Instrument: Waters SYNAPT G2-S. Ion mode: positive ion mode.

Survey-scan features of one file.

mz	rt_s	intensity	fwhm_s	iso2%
376.258	1741	2.3e4	7	-
393.284	1741	1.5e3	4	-
398.240	1741	1.5e3	4	-
383.239	1741	1.1e3	9	-
643.312	1741	1.0e3	13	-
409.160	1742	2.3e3	6	-
276.196	1742	1.4e3	9	-
316.188	1742	1.1e3	8	-
158.154	1743	1.1e4	6	-
293.135	1743	8.1e3	7	-
387.178	1743	8.0e3	8	-
185.117	1743	7.1e3	9	-
105.070	1743	6.0e3	8	-
348.325	1743	4.7e3	7	-
253.143	1743	4.2e3	8	-
622.332	1743	2.7e3	15	-
273.252	1746	3.2e3	8	-
135.080	1746	1.1e3	23	-
167.143	1746	1.0e3	10	-
252.996	1748	2.5e3	6	-
115.075	1748	2.1e3	12	-
249.145	1748	1.4e3	8	-
329.003	1748	1.3e3	6	-
151.148	1748	1.2e3	11	-
149.132	1748	1.2e3	70	-
215.127	1748	1.0e3	10	-
209.153	1749	2.1e4	6	-
98.984	1749	5.9e3	6	-
174.992	1749	4.8e3	6	-
195.138	1749	3.6e3	10	-
250.999	1749	3.4e3	6	-
176.989	1749	1.5e3	6	-
454.208	1749	1.5e3	14	-
269.030	1749	1.3e3	6	-
317.135	1749	1.3e3	4	-
267.195	1749	1.2e3	24	-
407.211	1749	1.2e3	11	-
327.007	1749	1.2e3	6	-
297.216	1751	6.4e3	6	-
252.195	1751	2.6e3	5	-
